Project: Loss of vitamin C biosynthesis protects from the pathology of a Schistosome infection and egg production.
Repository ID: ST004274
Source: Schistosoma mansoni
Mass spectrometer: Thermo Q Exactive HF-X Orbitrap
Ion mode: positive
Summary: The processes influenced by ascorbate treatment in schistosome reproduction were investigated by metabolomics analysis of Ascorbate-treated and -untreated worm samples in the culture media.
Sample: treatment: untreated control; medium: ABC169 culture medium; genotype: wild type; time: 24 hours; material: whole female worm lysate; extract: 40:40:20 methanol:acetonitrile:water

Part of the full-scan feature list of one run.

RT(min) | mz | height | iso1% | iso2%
8.03 | 272.171 | 6.2e5 | - | -
8.03 | 950.820 | 5.5e5 | - | -
8.03 | 98.984 | 4.0e5 | - | -
8.03 | 395.160 | 3.5e5 | - | -
8.03 | 257.053 | 2.6e5 | - | -
8.03 | 273.051 | 1.7e5 | - | -
8.03 | 136.075 | 1.2e5 | - | -
8.03 | 96.063 | 1.2e5 | - | -
8.05 | 206.055 | 1.5e6 | - | -
8.05 | 367.138 | 9.3e5 | 19 | -
8.05 | 222.028 | 6.7e5 | - | -
8.05 | 113.071 | 4.8e5 | - | -
8.05 | 198.084 | 4.3e5 | - | -
8.05 | 184.059 | 3.0e5 | - | -
8.05 | 214.058 | 2.9e5 | - | -
8.05 | 184.081 | 2.3e5 | - | -
8.05 | 184.063 | 2.3e5 | - | -
8.05 | 347.093 | 1.1e5 | - | -
8.07 | 124.999 | 6.2e5 | - | -
8.07 | 559.156 | 5.4e5 | - | -
8.07 | 386.025 | 2.6e5 | - | -
8.07 | 340.027 | 2.4e5 | - | -
8.07 | 97.028 | 1.9e5 | - | -
8.07 | 263.049 | 1.8e5 | - | -
8.09 | 314.074 | 1.2e6 | 15 | 13
8.09 | 202.070 | 7.4e5 | - | -
8.09 | 370.051 | 6.8e5 | - | -
8.09 | 950.709 | 5.0e5 | - | -
8.09 | 259.092 | 4.3e5 | - | -
8.09 | 531.134 | 3.7e5 | - | -
8.09 | 320.082 | 1.8e5 | - | -
8.09 | 136.021 | 1.7e5 | - | -
8.09 | 553.116 | 1.2e5 | - | -
8.11 | 298.100 | 2.1e6 | 12 | -
8.11 | 86.096 | 1.8e6 | - | -
8.11 | 426.046 | 5.5e5 | - | -
8.11 | 241.079 | 4.9e5 | - | -
8.11 | 156.065 | 4.6e5 | - | -
8.11 | 109.076 | 2.4e5 | - | -
8.11 | 262.200 | 1.2e5 | - | -
8.11 | 338.613 | 1.1e5 | - | -
8.13 | 201.086 | 5.0e5 | - | -
8.13 | 179.048 | 3.9e5 | - | -
8.13 | 349.066 | 1.5e5 | - | -
8.13 | 302.134 | 1.2e5 | - | -
8.15 | 246.155 | 9.4e5 | - | -
8.15 | 666.129 | 4.1e5 | - | -
8.15 | 331.110 | 4.1e5 | - | -
8.15 | 127.086 | 2.0e5 | - | -
8.15 | 224.127 | 1.7e5 | - | -
8.15 | 172.152 | 1.3e5 | - | -
8.15 | 420.161 | 1.2e5 | - | -
8.15 | 482.196 | 1.1e5 | - | -
8.17 | 472.250 | 9.8e5 | 18 | -
8.17 | 233.058 | 5.8e5 | - | -
8.17 | 950.930 | 4.4e5 | - | -
8.17 | 91.054 | 4.1e5 | - | -
8.17 | 425.042 | 4.0e5 | - | -
8.17 | 810.130 | 3.5e5 | - | -
8.17 | 291.063 | 3.2e5 | - | -
8.17 | 223.063 | 2.7e5 | - | -
8.17 | 204.994 | 2.7e5 | - | -
8.17 | 290.080 | 2.2e5 | - | -
8.17 | 456.199 | 2.1e5 | - | -
8.17 | 475.279 | 2.1e5 | - | -
8.17 | 300.470 | 2.0e5 | - | -
8.17 | 406.126 | 1.9e5 | - | -
8.17 | 163.061 | 1.9e5 | - | -
8.17 | 213.159 | 1.8e5 | - | -
8.17 | 447.115 | 1.7e5 | - | -
8.17 | 74.097 | 1.7e5 | - | -
8.18 | 360.149 | 1.3e6 | 17 | -
8.18 | 148.057 | 1.2e6 | - | -
8.18 | 148.093 | 6.3e5 | - | -
8.18 | 352.054 | 5.7e5 | - | -
8.18 | 504.178 | 3.6e5 | - | -
8.18 | 309.128 | 3.2e5 | - | -
8.18 | 347.084 | 3.0e5 | - | -
8.18 | 715.204 | 2.6e5 | - | -
8.18 | 519.177 | 2.5e5 | - | -
8.18 | 76.021 | 2.4e5 | - | -
8.18 | 130.086 | 2.1e5 | - | -
8.18 | 175.071 | 2.0e5 | - | -
8.18 | 90.071 | 1.0e5 | - | -
8.20 | 85.028 | 9.0e5 | - | -
8.20 | 179.048 | 7.4e5 | - | -
8.20 | 306.128 | 6.8e5 | - | -
8.20 | 244.165 | 6.2e5 | - | -
8.20 | 100.021 | 6.0e5 | - | -
8.20 | 162.021 | 4.0e5 | - | -
8.20 | 374.036 | 3.0e5 | - | -
8.20 | 77.021 | 2.9e5 | - | -
8.20 | 335.062 | 2.8e5 | - | -
8.20 | 142.032 | 2.5e5 | - | -
8.20 | 212.088 | 2.4e5 | - | -
8.20 | 423.164 | 2.1e5 | - | -
8.20 | 129.102 | 2.1e5 | - | -
8.20 | 206.991 | 2.0e5 | - | -
8.20 | 245.058 | 1.9e5 | - | -
8.20 | 107.060 | 1.5e5 | - | -
